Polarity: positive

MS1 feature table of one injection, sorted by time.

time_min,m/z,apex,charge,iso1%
16.45,486.494,2.1e1,-,-
16.46,601.530,5.3e1,-,-
16.46,584.576,4.6e1,-,-
16.46,668.625,3.2e1,-,-
16.46,355.268,1.7e1,-,-
16.46,569.573,3.8e1,-,-
16.46,670.616,3.5e1,-,-
16.47,636.631,8.0e1,-,-
16.47,158.964,6.7e1,-,-
16.47,642.586,6.5e1,-,-
16.47,526.515,5.6e1,-,-
16.47,793.563,5.0e1,-,-
16.47,649.626,4.7e1,-,-
16.47,730.700,3.3e1,-,-
16.47,492.447,2.1e1,-,-
16.47,105.952,1.4e1,-,-
16.48,567.547,6.5e1,-,-
16.48,522.491,6.4e1,-,-
16.48,186.145,1.5e1,-,-
16.49,498.896,3.2e1,-,-
16.49,685.430,2.3e1,-,-
16.49,447.894,2.1e1,-,-
16.49,683.589,2.0e1,-,-
16.49,727.644,1.9e1,-,-
16.50,660.623,7.0e1,-,-
16.50,397.318,6.8e1,-,-
16.50,512.505,5.3e1,-,-
16.50,684.614,4.9e1,-,-
16.50,623.603,4.8e1,-,-
16.50,496.468,4.5e1,-,-
16.50,749.528,4.3e1,-,-
16.50,663.635,4.1e1,-,-
16.50,553.548,3.9e1,-,-
16.50,546.494,3.9e1,-,-
16.50,597.591,3.7e1,-,-
16.50,497.471,2.7e1,-,-
16.50,573.497,2.4e1,-,-
16.50,500.503,2.2e1,-,-
16.51,157.080,8.1e1,-,-
16.51,616.569,8.0e1,-,-
16.51,642.578,4.6e1,-,-
16.51,631.577,4.5e1,-,-
16.51,659.597,3.1e1,-,-
16.51,545.461,2.4e1,-,-
16.51,393.292,2.0e1,-,-
16.51,653.532,1.6e1,-,-
16.51,638.646,7.9e1,-,-
16.51,664.656,7.0e1,-,-
16.51,536.501,6.2e1,-,-
16.51,577.541,5.0e1,-,-
16.51,637.626,5.0e1,-,-
16.51,675.632,3.1e1,-,-
16.51,480.453,3.0e1,-,-
16.51,533.464,2.6e1,-,-
16.51,103.954,2.3e1,-,-
16.52,554.557,8.1e1,-,-
16.52,595.581,6.9e1,-,-
16.52,661.616,4.2e1,-,-
16.52,566.877,4.1e1,-,-
16.52,559.484,3.2e1,-,-
16.52,691.669,3.1e1,-,-
16.52,770.834,2.3e1,-,-
16.53,609.600,6.4e1,-,-
16.53,526.528,6.0e1,-,-
16.53,678.666,5.6e1,-,-
16.53,672.624,5.2e1,-,-
16.53,584.593,3.1e1,-,-
16.53,528.428,2.3e1,-,-
16.53,434.346,2.2e1,-,-
16.54,607.581,7.6e1,-,-
16.54,638.627,6.6e1,-,-
16.54,617.566,5.2e1,-,-
16.54,673.618,3.4e1,-,-
16.54,525.497,3.0e1,-,-
16.54,398.326,1.6e1,-,-
16.54,715.692,1.5e1,-,-
16.54,555.430,1.4e1,-,-
16.55,650.645,8.0e1,-,-
16.55,555.553,3.6e1,-,-
16.55,532.476,3.2e1,-,-
16.55,613.537,3.0e1,-,-
16.55,129.986,3.0e1,-,-
16.55,401.278,1.7e1,-,-
16.56,538.523,8.4e1,-,-
16.56,630.580,8.2e1,-,-
16.56,562.524,7.0e1,-,-
16.56,406.328,7.0e1,-,-
16.56,611.625,4.2e1,-,-
16.56,639.648,3.3e1,-,-
16.56,324.320,2.5e1,-,-
16.56,521.483,1.9e1,-,-
16.57,662.653,6.3e1,-,-
16.57,265.959,5.6e1,-,-
16.57,553.532,5.1e1,-,-
16.57,716.690,3.4e1,-,-
16.57,518.448,2.9e1,-,-
16.57,535.498,2.8e1,-,-
16.57,724.675,2.5e1,-,-
16.57,484.477,2.2e1,-,-
16.57,283.222,2.0e1,-,-
16.57,493.442,1.4e1,-,-
16.57,602.552,7.7e1,-,-
16.57,593.572,6.6e1,-,-
16.57,572.500,3.7e1,-,-
16.57,506.464,3.4e1,-,-
16.57,587.517,3.3e1,-,-
16.57,399.301,3.0e1,-,-
16.57,742.719,1.6e1,-,-
16.58,658.607,6.4e1,-,-
16.58,595.590,6.0e1,-,-
16.58,635.616,5.1e1,-,-
16.58,688.662,4.7e1,-,-
16.58,704.676,4.4e1,-,-
16.58,586.518,4.2e1,-,-
16.58,629.559,3.5e1,-,-
16.58,657.577,3.5e1,-,-
16.58,401.935,3.3e1,-,-
16.58,338.332,3.2e1,-,-
16.58,599.522,3.1e1,-,-
16.58,702.840,3.1e1,-,-
16.58,712.640,3.1e1,-,-
16.58,585.505,3.0e1,-,-
16.58,506.452,2.8e1,-,-
16.58,726.664,2.3e1,-,-
16.58,838.820,1.8e1,-,-
16.58,782.715,1.5e1,-,-
16.58,369.288,1.4e1,-,-
16.59,508.480,4.6e1,-,-
16.59,684.619,3.6e1,-,-
16.59,496.478,3.5e1,-,-
16.59,641.554,3.5e1,-,-
16.59,143.067,2.6e1,-,-
16.59,710.667,2.3e1,-,-
16.59,243.937,1.8e1,-,-
16.59,421.327,1.6e1,-,-
16.60,579.558,5.2e1,-,-
16.60,589.527,4.0e1,-,-
16.60,605.896,1.9e1,-,-
16.61,524.506,6.3e1,-,-
16.61,637.630,5.3e1,-,-
16.61,512.502,4.8e1,-,-
16.61,675.643,3.6e1,-,-
16.61,498.497,3.0e1,-,-
16.61,721.645,2.2e1,-,-
16.61,105.951,1.5e1,-,-
16.61,906.793,1.4e1,-,-
16.62,548.510,6.3e1,-,-
16.62,567.546,5.4e1,-,-
16.62,553.546,4.7e1,-,-
16.62,498.892,4.0e1,-,-
16.62,497.463,1.9e1,-,-
16.62,136.017,1.5e1,-,-
16.62,723.647,1.5e1,-,-
16.62,406.320,6.6e1,-,-
16.62,647.609,5.3e1,-,-
16.62,686.640,4.8e1,1,65
16.62,649.624,4.7e1,-,-
16.62,634.859,3.4e1,-,-
16.62,421.319,2.6e1,-,-
16.62,530.843,2.0e1,-,-
16.62,504.459,1.7e1,-,-
16.63,603.555,5.9e1,-,-
16.63,485.364,4.9e1,-,-
16.63,642.590,4.7e1,-,-
16.63,702.667,4.7e1,-,-
16.63,539.520,4.5e1,-,-
16.63,523.492,3.5e1,-,-
16.63,730.700,3.0e1,-,-
16.63,559.482,2.3e1,-,-
16.63,447.898,2.2e1,-,-
16.63,701.666,2.0e1,-,-
16.64,621.588,6.6e1,-,-
16.64,672.628,5.3e1,-,-
16.64,353.296,3.0e1,-,-
16.64,689.678,3.0e1,-,-
16.64,612.164,2.8e1,-,-
16.64,584.483,2.1e1,-,-
16.65,629.554,4.1e1,-,-
16.65,569.570,3.7e1,-,-
16.65,698.640,3.3e1,-,-
16.65,338.336,2.4e1,-,-
16.66,624.185,3.5e1,-,-
16.66,634.874,3.1e1,-,-
16.66,653.665,2.8e1,-,-
16.66,509.475,2.7e1,-,-
16.66,531.442,2.2e1,-,-
16.67,526.515,5.1e1,-,-
16.67,469.917,2.8e1,-,-
16.67,740.681,2.4e1,-,-
16.67,326.882,1.9e1,-,-
16.68,596.606,7.9e1,-,-
16.68,631.571,5.5e1,-,-
16.68,704.688,4.8e1,-,-
16.68,726.679,2.4e1,-,-
16.68,472.468,1.9e1,-,-
16.68,265.958,7.1e1,-,-
16.68,436.338,5.3e1,-,-
16.68,688.660,4.6e1,-,-
16.68,496.472,3.5e1,-,-
16.68,626.633,3.5e1,-,-
16.68,167.033,2.9e1,-,-
16.69,149.019,8.0e1,-,-
16.69,593.563,6.2e1,-,-
16.69,534.489,6.0e1,-,-
16.69,611.185,4.2e1,-,-
16.69,626.535,2.9e1,-,-
16.69,938.752,1.8e1,-,-
16.70,652.646,4.8e1,-,-
16.70,597.600,3.8e1,-,-
16.70,541.537,2.6e1,-,-
16.70,338.339,2.4e1,-,-
16.70,699.642,2.2e1,-,-
16.71,783.564,6.4e1,1,60
16.71,614.548,5.3e1,-,-
16.71,718.711,3.9e1,-,-
16.71,643.580,3.4e1,-,-
16.71,760.713,2.2e1,-,-
16.71,673.880,1.6e1,-,-
16.71,495.454,1.6e1,-,-
16.71,491.430,1.4e1,-,-
16.72,610.179,7.4e1,-,-
16.72,595.581,6.3e1,-,-
16.72,692.680,5.5e1,-,-
16.72,567.555,5.0e1,-,-
16.72,512.496,4.7e1,-,-
16.72,666.677,4.3e1,-,-
16.72,624.197,4.2e1,-,-
16.73,672.619,6.2e1,-,-
16.73,586.521,4.5e1,-,-
16.73,399.293,2.5e1,-,-
16.73,746.707,2.3e1,-,-
16.73,531.448,1.9e1,-,-
16.73,527.519,1.6e1,-,-
16.73,415.273,4.6e1,-,-
16.73,642.576,4.5e1,-,-
16.73,589.524,4.4e1,-,-
16.73,558.492,3.2e1,-,-
16.73,357.251,2.0e1,-,-
16.73,513.514,1.8e1,-,-
16.73,517.437,1.7e1,-,-
16.73,505.442,1.7e1,-,-
16.74,524.502,6.4e1,-,-
16.74,621.592,6.2e1,-,-
16.74,645.592,5.3e1,-,-
16.74,498.896,4.1e1,-,-
16.74,583.576,4.0e1,-,-
16.74,566.887,3.9e1,-,-
16.74,668.584,3.3e1,-,-
16.74,689.665,2.9e1,-,-
16.74,773.788,2.0e1,-,-
16.74,492.445,1.9e1,-,-
16.74,170.095,1.6e1,-,-
16.74,483.465,1.4e1,-,-
16.75,616.561,7.7e1,1,63
16.75,157.081,7.4e1,-,-
16.75,670.604,4.5e1,-,-
16.75,577.547,4.5e1,-,-
16.75,740.693,2.3e1,-,-
16.76,658.617,7.3e1,-,-
16.76,678.670,6.6e1,-,-
16.76,510.495,5.4e1,-,-
16.76,573.487,4.3e1,-,-
16.76,615.533,4.3e1,-,-
16.76,720.704,3.2e1,-,-
16.76,612.512,2.3e1,-,-
16.77,548.500,6.5e1,-,-
16.77,553.532,4.8e1,-,-
16.77,680.687,4.6e1,-,-
16.77,627.533,3.2e1,-,-
16.77,669.594,3.1e1,-,-
16.77,730.679,2.9e1,-,-
16.78,602.547,7.4e1,-,-
16.78,607.584,7.3e1,-,-
16.78,512.507,5.2e1,-,-
16.78,583.584,4.5e1,-,-
16.78,634.864,3.5e1,-,-
16.78,443.328,3.3e1,-,-
16.78,514.522,2.3e1,-,-
16.79,631.578,5.6e1,-,-
16.79,570.577,3.9e1,-,-
16.79,556.567,3.2e1,-,-
16.79,523.489,3.0e1,-,-
16.79,528.526,2.5e1,-,-
16.79,524.508,6.3e1,-,-
16.79,623.613,6.0e1,-,-
16.79,406.327,5.5e1,-,-
16.79,532.473,3.9e1,-,-
16.79,700.649,3.7e1,-,-
16.79,129.990,2.7e1,-,-
16.79,705.706,2.3e1,-,-
16.79,557.473,2.1e1,-,-
16.80,548.508,6.8e1,-,-
16.80,624.619,6.6e1,-,-
16.80,593.569,6.3e1,-,-
16.80,609.589,6.2e1,-,-
16.80,600.534,5.5e1,-,-
16.80,635.609,5.1e1,-,-
16.80,572.496,3.8e1,-,-
16.80,541.537,3.2e1,-,-
16.80,559.480,2.8e1,-,-
16.80,143.063,2.6e1,-,-
16.80,683.599,2.2e1,-,-
16.80,731.709,2.1e1,-,-
16.80,502.417,1.5e1,-,-
16.81,674.640,6.4e1,-,-
16.81,508.475,4.9e1,-,-
16.81,647.602,4.6e1,-,-
16.81,657.585,3.8e1,-,-
16.81,651.534,1.7e1,-,-
16.82,562.527,8.0e1,-,-
16.82,602.553,6.9e1,-,-
16.82,512.497,5.4e1,-,-
16.82,603.550,5.4e1,-,-
16.82,661.632,4.3e1,-,-
16.82,716.699,4.3e1,-,-
16.82,506.455,3.3e1,-,-
16.82,671.614,3.3e1,-,-
16.82,653.557,3.2e1,-,-
16.82,355.275,1.8e1,-,-
16.83,688.650,5.0e1,-,-
16.83,546.481,4.5e1,-,-
16.83,537.506,4.2e1,-,-
16.83,685.431,2.9e1,-,-
16.83,712.666,2.9e1,-,-
16.83,468.441,2.2e1,-,-
16.83,478.445,1.6e1,-,-
16.84,550.526,7.7e1,-,-
16.84,414.267,7.3e1,-,-
16.84,642.576,5.5e1,-,-
16.84,464.410,1.7e1,-,-
16.84,652.648,7.0e1,-,-
16.84,144.978,6.7e1,-,-
16.84,641.554,3.4e1,-,-
16.84,103.954,2.5e1,-,-
16.84,102.087,2.4e1,-,-
16.85,666.673,5.6e1,-,-
16.85,629.566,4.9e1,-,-
16.85,855.190,3.9e1,-,-
16.85,500.508,2.5e1,-,-
16.86,554.550,7.8e1,-,-
16.86,607.576,7.5e1,-,-
16.86,595.586,7.3e1,-,-
16.86,605.555,5.8e1,-,-
16.86,696.633,3.1e1,-,-
16.86,702.861,2.8e1,-,-
16.86,717.684,2.7e1,-,-
16.86,569.450,2.0e1,-,-
16.86,729.689,1.8e1,-,-
16.87,631.568,5.2e1,-,-
16.87,523.484,2.8e1,-,-
16.87,742.710,2.7e1,-,-
16.87,487.365,2.7e1,-,-
16.87,530.457,2.7e1,-,-
16.87,470.465,2.3e1,-,-
16.87,497.477,2.0e1,-,-
16.87,680.585,2.0e1,-,-
16.88,661.610,5.1e1,-,-
16.88,561.488,4.0e1,-,-
16.88,547.485,3.9e1,-,-
16.88,627.545,3.4e1,-,-
16.88,639.645,3.1e1,-,-
16.88,802.758,2.8e1,-,-
16.88,359.232,1.6e1,-,-
16.88,708.496,1.6e1,-,-
16.89,688.657,6.2e1,-,-
16.89,601.528,4.3e1,-,-
16.89,527.520,2.9e1,-,-
16.89,744.716,2.2e1,-,-
16.89,838.817,2.0e1,-,-
16.89,478.426,1.6e1,-,-
16.90,656.597,5.5e1,-,-
16.90,633.598,5.4e1,-,-
16.90,615.549,5.1e1,-,-
16.90,391.283,4.4e1,-,-
16.90,586.525,4.0e1,-,-
16.90,706.701,3.8e1,-,-
16.90,542.556,3.4e1,-,-
16.90,726.689,2.2e1,-,-
16.90,616.568,8.0e1,-,-
16.90,562.516,7.7e1,-,-
16.90,540.540,6.8e1,-,-
16.90,674.646,6.6e1,-,-
16.90,647.602,5.9e1,-,-
16.90,686.633,5.1e1,-,-
16.90,566.880,4.1e1,-,-
16.90,665.661,3.3e1,-,-
16.90,498.498,3.3e1,-,-
16.90,543.107,3.1e1,-,-
16.90,727.675,2.3e1,-,-
16.90,715.674,2.3e1,-,-
16.90,313.227,2.1e1,-,-
16.91,662.644,8.4e1,-,-
16.91,541.114,6.5e1,-,-
16.91,551.521,5.1e1,-,-
16.91,643.579,3.9e1,-,-
16.91,572.512,3.7e1,-,-
16.91,535.489,3.5e1,-,-
16.91,555.552,3.0e1,-,-
16.91,493.434,1.9e1,-,-
16.92,635.607,6.3e1,-,-
